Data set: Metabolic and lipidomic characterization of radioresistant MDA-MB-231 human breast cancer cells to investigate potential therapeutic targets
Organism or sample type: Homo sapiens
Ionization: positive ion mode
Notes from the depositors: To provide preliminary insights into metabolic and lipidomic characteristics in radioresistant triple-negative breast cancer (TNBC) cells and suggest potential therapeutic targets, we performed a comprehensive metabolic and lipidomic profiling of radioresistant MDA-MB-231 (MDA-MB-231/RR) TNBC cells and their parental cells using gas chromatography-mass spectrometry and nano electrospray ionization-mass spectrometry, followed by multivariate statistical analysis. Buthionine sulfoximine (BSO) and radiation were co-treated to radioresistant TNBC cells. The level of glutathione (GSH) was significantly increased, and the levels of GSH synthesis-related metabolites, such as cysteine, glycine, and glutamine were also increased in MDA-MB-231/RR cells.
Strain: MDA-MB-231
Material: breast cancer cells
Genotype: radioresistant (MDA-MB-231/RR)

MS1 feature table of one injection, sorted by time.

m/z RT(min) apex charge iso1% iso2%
786.0 0.06 3.8e4 - - -
578.2 0.06 3.6e4 - - -
609.4 0.06 3.1e4 - - -
657.4 0.06 2.5e4 - - -
590.6 0.06 2.4e4 - - -
791.6 0.06 2.4e4 - - -
752.6 0.06 2.4e4 - - -
835.3 0.06 2.4e4 - - -
702.7 0.06 2.1e4 - - -
1168.7 0.06 2.0e4 - - -
773.4 0.06 2.0e4 - - -
1035.7 0.06 3.9e4 - - -
790.2 0.06 2.8e4 - - -
611.9 0.06 2.8e4 - - -
985.8 0.06 2.8e4 - - -
1043.8 0.06 2.1e4 - - -
805.8 0.06 2.1e4 - - -
639.0 0.06 2.1e4 - - -
830.7 0.06 2.0e4 - - -
533.1 0.06 2.0e4 - - -
1055.9 0.06 2.0e4 - - -
616.8 0.06 2.0e4 - - -
564.9 0.06 1.9e4 - - -
1069.3 0.06 1.9e4 - - -
794.3 0.06 1.9e4 - - -
733.7 0.06 3.6e4 - - -
608.5 0.06 3.3e4 - - -
687.3 0.06 3.3e4 - - -
614.9 0.06 2.5e4 - - -
629.1 0.06 2.4e4 - - -
564.3 0.06 2.3e4 - - -
598.8 0.06 2.0e4 - - -
563.3 0.06 3.3e4 - - -
782.5 0.06 3.3e4 - - -
841.9 0.06 2.8e4 - - -
704.5 0.06 2.6e4 - - -
612.9 0.06 2.5e4 - - -
600.7 0.06 2.4e4 - - -
626.5 0.06 2.4e4 - - -
797.3 0.06 2.3e4 - - -
582.9 0.06 2.3e4 - - -
812.6 0.06 2.3e4 - - -
624.1 0.06 2.3e4 - - -
744.5 0.06 2.2e4 - - -
827.0 0.06 2.0e4 - - -
622.6 0.06 2.0e4 - - -
689.2 0.06 2.0e4 - - -
763.0 0.06 1.9e4 - - -
592.5 0.06 3.5e4 - - -
987.5 0.06 3.3e4 - - -
718.4 0.06 2.7e4 1 61 -
614.8 0.06 2.6e4 - - -
742.5 0.06 2.4e4 - - -
625.8 0.06 2.1e4 - - -
1040.2 0.06 2.0e4 - - -
641.8 0.06 1.8e4 - - -
584.5 0.07 3.2e4 - - -
532.1 0.07 3.1e4 - - -
623.2 0.07 2.7e4 - - -
826.0 0.07 2.6e4 1 79 -
1168.4 0.07 2.5e4 1 110 -
840.8 0.07 2.1e4 - - -
766.4 0.07 2.0e4 - - -
583.2 0.07 1.9e4 - - -
1028.8 0.07 1.9e4 - - -
848.4 0.07 1.9e4 1 61 -
577.9 0.07 3.7e4 - - -
593.9 0.07 3.6e4 - - -
609.6 0.07 3.1e4 - - -
1036.1 0.07 2.7e4 - - -
759.7 0.07 2.6e4 - - -
1035.1 0.07 2.6e4 - - -
1038.1 0.07 2.5e4 - - -
734.4 0.07 2.5e4 - - -
984.8 0.07 2.3e4 - - -
522.6 0.07 2.3e4 - - -
1041.7 0.07 2.1e4 - - -
586.5 0.07 2.1e4 - - -
1168.0 0.07 2.0e4 1 87 -
623.8 0.07 1.9e4 - - -
593.7 0.07 3.1e4 - - -
986.4 0.07 2.3e4 - - -
794.6 0.07 2.2e4 - - -
1038.3 0.07 2.2e4 - - -
704.0 0.07 2.1e4 - - -
631.1 0.07 2.0e4 - - -
670.2 0.07 2.0e4 - - -
773.1 0.07 1.9e4 - - -
897.3 0.07 1.9e4 - - -
768.5 0.07 2.8e4 1 64 -
807.3 0.07 2.4e4 - - -
508.6 0.07 2.4e4 - - -
809.1 0.07 2.3e4 - - -
1032.8 0.07 2.3e4 - - -
640.1 0.07 2.2e4 - - -
795.2 0.07 1.9e4 - - -
584.0 0.07 2.2e4 - - -
828.6 0.07 2.1e4 - - -
816.4 0.08 3.2e4 - - -
821.7 0.08 2.0e4 - - -
480.5 0.08 1.9e4 - - -
824.9 0.08 2.7e4 - - -
580.9 0.08 1.9e4 - - -
613.8 0.08 2.2e4 - - -
809.6 0.08 2.1e4 - - -
796.2 0.08 2.0e4 - - -
850.5 0.08 2.0e4 - - -
639.6 0.08 1.9e4 - - -
617.1 0.08 1.9e4 - - -
894.4 0.08 1.9e4 - - -
784.4 0.08 3.2e4 - - -
684.0 0.08 2.8e4 - - -
808.3 0.08 2.0e4 - - -
703.3 0.08 1.9e4 - - -
799.9 0.09 3.5e4 - - -
612.9 0.09 3.0e4 - - -
586.0 0.09 2.7e4 1 55 -
789.4 0.09 2.9e4 - - -
798.3 0.09 2.4e4 - - -
485.2 0.09 2.0e4 - - -
761.5 0.10 3.9e4 - - -
703.4 0.10 2.5e4 - - -
684.1 0.10 2.6e4 - - -
615.0 0.10 2.5e4 - - -
577.5 0.10 2.2e4 - - -
684.3 0.10 2.0e4 - - -
733.0 0.10 1.9e4 - - -
758.6 0.10 3.2e4 - - -
734.5 0.10 2.8e4 - - -
799.6 0.10 2.4e4 - - -
834.7 0.10 2.4e4 - - -
562.6 0.10 2.1e4 - - -
783.4 0.10 1.9e4 - - -
614.7 0.10 2.4e4 - - -
704.5 0.10 2.2e4 - - -
641.7 0.10 1.9e4 1 54 -
627.3 0.10 1.9e4 - - -
594.0 0.11 3.4e4 - - -
789.9 0.11 2.3e4 - - -
626.0 0.11 2.2e4 - - -
826.4 0.11 1.9e4 - - -
563.1 0.11 3.2e4 - - -
641.1 0.11 2.5e4 - - -
805.1 0.11 2.8e4 - - -
812.1 0.11 2.1e4 - - -
960.0 0.11 1.9e4 - - -
609.0 0.11 3.8e4 - - -
832.9 0.11 3.1e4 - - -
821.2 0.11 2.8e4 - - -
895.3 0.11 2.1e4 - - -
607.3 0.11 2.1e4 - - -
766.3 0.11 1.9e4 - - -
793.2 0.11 2.2e4 - - -
785.5 0.12 3.1e4 - - -
591.6 0.12 2.3e4 - - -
684.2 0.12 2.2e4 - - -
987.2 0.12 2.0e4 - - -
630.9 0.12 1.9e4 - - -
593.1 0.12 3.3e4 - - -
1039.5 0.12 1.9e4 - - -
508.6 0.12 2.7e4 - - -
677.2 0.12 2.1e4 - - -
1046.0 0.12 2.0e4 - - -
703.0 0.12 1.9e4 - - -
798.7 0.12 2.8e4 - - -
832.3 0.12 2.7e4 - - -
1041.0 0.12 2.3e4 - - -
1053.3 0.12 2.1e4 1 69 -
596.8 0.12 2.0e4 - - -
622.8 0.12 1.9e4 - - -
748.4 0.12 1.9e4 1 77 -
782.6 0.12 2.6e4 - - -
586.4 0.12 2.4e4 - - -
718.5 0.12 2.4e4 - - -
706.3 0.12 2.0e4 - - -
628.7 0.12 1.9e4 - - -
758.2 0.13 3.0e4 - - -
831.5 0.13 1.9e4 - - -
719.2 0.13 1.9e4 - - -
686.0 0.13 2.2e4 - - -
576.9 0.13 2.8e4 - - -
685.0 0.13 2.6e4 - - -
687.3 0.13 2.6e4 - - -
768.4 0.13 2.3e4 - - -
563.5 0.13 2.2e4 - - -
630.7 0.13 2.1e4 - - -
772.8 0.13 1.9e4 1 74 -
830.1 0.13 1.9e4 - - -
823.0 0.13 3.5e4 - - -
577.7 0.13 2.7e4 - - -
896.9 0.13 2.5e4 - - -
833.8 0.13 2.1e4 - - -
591.7 0.13 2.1e4 - - -
614.0 0.13 2.0e4 - - -
707.7 0.13 2.0e4 - - -
580.3 0.13 2.0e4 - - -
822.2 0.13 1.9e4 - - -
718.7 0.13 1.9e4 - - -
785.7 0.14 3.2e4 - - -
613.2 0.14 2.2e4 - - -
988.2 0.14 2.1e4 - - -
825.1 0.14 2.4e4 - - -
777.3 0.14 2.0e4 1 75 -
721.3 0.14 2.4e4 - - -
1168.3 0.14 2.2e4 - - -
683.8 0.14 2.0e4 - - -
533.1 0.14 2.0e4 - - -
1008.8 0.14 2.0e4 - - -
798.3 0.14 2.0e4 - - -
594.1 0.14 2.7e4 - - -
1034.4 0.14 2.0e4 - - -
798.0 0.15 2.8e4 - - -
809.7 0.15 1.9e4 - - -
1041.7 0.15 1.9e4 1 88 -
1169.5 0.15 3.4e4 - - -
608.0 0.15 2.5e4 - - -
897.5 0.15 1.9e4 - - -
579.7 0.15 2.3e4 - - -
607.7 0.15 2.7e4 - - -
564.2 0.15 2.3e4 - - -
808.4 0.15 2.1e4 - - -
597.0 0.15 1.9e4 - - -
704.7 0.15 1.9e4 - - -
896.1 0.16 3.4e4 - - -
774.9 0.16 3.2e4 - - -
611.7 0.16 2.4e4 - - -
610.4 0.16 3.9e4 - - -
590.8 0.16 2.3e4 - - -
623.3 0.16 2.1e4 - - -
1035.9 0.16 3.0e4 - - -
586.2 0.16 3.0e4 - - -
598.8 0.16 2.7e4 - - -
814.8 0.16 2.6e4 - - -
815.4 0.16 2.6e4 - - -
641.9 0.16 2.0e4 - - -
776.5 0.16 1.9e4 - - -
817.1 0.16 3.6e4 - - -
633.4 0.16 2.2e4 - - -
583.1 0.16 2.1e4 - - -
684.2 0.17 3.0e4 - - -
985.3 0.17 2.9e4 - - -
720.3 0.17 3.5e4 - - -
606.7 0.17 2.3e4 - - -
805.7 0.17 1.9e4 - - -
797.3 0.17 2.9e4 - - -
790.2 0.17 2.4e4 - - -
763.2 0.17 2.2e4 - - -
706.4 0.17 2.0e4 - - -
797.6 0.17 2.8e4 - - -
1035.0 0.17 2.8e4 - - -
1042.5 0.17 2.2e4 - - -
811.1 0.17 2.0e4 - - -
1033.8 0.17 1.9e4 - - -
720.7 0.18 3.8e4 - - -
1013.8 0.18 3.8e4 - - -
719.9 0.18 2.1e4 - - -
750.3 0.18 2.0e4 - - -
1036.6 0.18 2.5e4 - - -
746.4 0.18 2.3e4 - - -
828.0 0.18 2.2e4 - - -
920.9 0.18 1.9e4 - - -
785.8 0.18 3.1e4 - - -
895.2 0.18 2.9e4 - - -
1034.1 0.18 2.3e4 - - -
579.3 0.18 2.7e4 - - -
830.8 0.18 2.4e4 - - -
828.7 0.18 2.2e4 1 73 -
704.2 0.18 2.1e4 - - -
522.8 0.18 2.0e4 - - -
504.6 0.18 1.8e4 - - -
815.1 0.18 2.9e4 - - -
826.2 0.18 2.0e4 - - -
600.9 0.18 2.0e4 - - -
1033.8 0.18 2.0e4 - - -
843.1 0.18 1.9e4 - - -
508.7 0.19 2.5e4 - - -
784.6 0.19 3.4e4 - - -
734.7 0.19 2.9e4 - - -
591.9 0.19 2.3e4 - - -
617.0 0.19 1.9e4 - - -
1008.7 0.19 2.5e4 - - -
686.9 0.19 2.5e4 - - -
1169.7 0.19 2.1e4 - - -
504.6 0.19 2.1e4 - - -
1169.2 0.19 2.1e4 - - -
831.0 0.19 2.1e4 - - -
613.5 0.19 2.0e4 - - -
1020.7 0.19 2.0e4 - - -
1033.3 0.19 2.0e4 - - -
826.5 0.19 1.9e4 - - -
799.9 0.19 3.4e4 - - -
833.0 0.19 3.2e4 - - -
703.5 0.19 2.6e4 - - -
686.0 0.19 2.5e4 - - -
986.2 0.19 2.3e4 - - -
808.8 0.19 2.2e4 1 75 -
623.6 0.19 2.0e4 - - -
778.0 0.19 1.9e4 - - -
584.7 0.20 3.7e4 - - -
818.3 0.20 3.4e4 - - -
1009.7 0.20 3.3e4 - - -
734.5 0.20 2.6e4 - - -
920.3 0.20 1.9e4 1 76 -
594.6 0.20 3.6e4 - - -
895.8 0.20 3.3e4 - - -
832.6 0.20 2.5e4 - - -
624.2 0.20 2.3e4 - - -
813.0 0.20 2.2e4 1 73 -
795.7 0.20 2.1e4 - - -
805.4 0.20 3.8e4 1 57 -
576.9 0.20 3.1e4 - - -
986.4 0.20 2.2e4 - - -
810.7 0.20 1.9e4 - - -
827.0 0.20 1.9e4 - - -
1071.4 0.20 1.9e4 - - -
733.5 0.20 2.5e4 - - -
824.4 0.20 2.4e4 1 70 -
706.5 0.20 2.4e4 - - -
896.4 0.20 2.4e4 1 72 -
622.9 0.20 2.4e4 - - -
812.3 0.20 2.2e4 - - -
1035.4 0.20 2.4e4 - - -
1032.5 0.20 2.2e4 - - -
628.2 0.20 1.9e4 - - -
831.3 0.20 1.9e4 - - -
1035.7 0.21 3.0e4 - - -
768.3 0.21 2.8e4 - - -
805.7 0.21 2.6e4 - - -
615.0 0.21 2.5e4 - - -
748.6 0.21 2.1e4 - - -
632.9 0.21 1.9e4 - - -
611.3 0.21 3.6e4 - - -
796.5 0.21 2.5e4 - - -
613.3 0.21 2.3e4 - - -
1039.4 0.21 2.3e4 - - -
734.1 0.21 2.2e4 - - -
762.3 0.21 3.2e4 - - -
532.1 0.21 3.1e4 - - -
586.4 0.21 2.9e4 1 53 -
721.3 0.21 2.5e4 1 53 -
822.9 0.21 2.5e4 - - -
583.9 0.21 2.2e4 - - -
583.1 0.21 2.0e4 - - -
703.8 0.21 1.9e4 - - -
563.1 0.21 3.4e4 - - -
704.4 0.21 2.6e4 - - -
831.7 0.21 2.5e4 - - -
759.6 0.21 2.4e4 - - -
762.7 0.22 3.1e4 - - -
703.5 0.22 2.6e4 - - -
782.5 0.22 2.2e4 1 79 -
537.2 0.22 2.1e4 - - -
748.3 0.22 2.0e4 - - -
831.2 0.22 2.0e4 - - -
777.3 0.22 1.9e4 - - -
609.9 0.22 3.6e4 - - -
564.2 0.22 2.8e4 1 52 -
643.2 0.22 2.1e4 - - -
1008.2 0.22 2.1e4 - - -
642.8 0.22 2.0e4 - - -
763.3 0.22 2.0e4 - - -
595.9 0.22 2.9e4 - - -
798.1 0.22 2.8e4 - - -
828.7 0.22 2.4e4 - - -
1038.8 0.22 2.0e4 - - -
818.1 0.22 3.4e4 - - -
797.0 0.22 2.6e4 - - -
1033.5 0.22 2.0e4 - - -
829.1 0.22 1.9e4 - - -
805.0 0.22 3.7e4 - - -
784.7 0.22 3.5e4 - - -
639.3 0.22 2.7e4 - - -
685.1 0.22 2.7e4 - - -
791.1 0.22 2.4e4 - - -
598.3 0.22 2.0e4 - - -
480.6 0.22 1.9e4 - - -
895.0 0.23 2.9e4 - - -
532.2 0.23 2.9e4 - - -
688.1 0.23 2.1e4 - - -
484.7 0.23 2.0e4 - - -
815.7 0.23 3.0e4 - - -
784.1 0.23 3.0e4 - - -
1034.5 0.23 3.0e4 - - -
591.8 0.23 2.3e4 - - -
810.9 0.23 2.2e4 - - -
789.4 0.23 3.2e4 - - -
623.3 0.23 2.7e4 - - -
576.0 0.23 2.4e4 - - -
523.3 0.23 2.3e4 - - -
732.1 0.23 2.2e4 - - -
809.0 0.23 2.1e4 - - -
582.8 0.23 2.0e4 - - -
1037.7 0.23 1.9e4 - - -
825.1 0.23 1.9e4 - - -
897.6 0.23 1.9e4 - - -
579.2 0.23 2.7e4 - - -
810.3 0.23 2.5e4 1 72 -
564.2 0.23 2.3e4 - - -
719.5 0.23 2.0e4 - - -
684.3 0.23 1.9e4 - - -
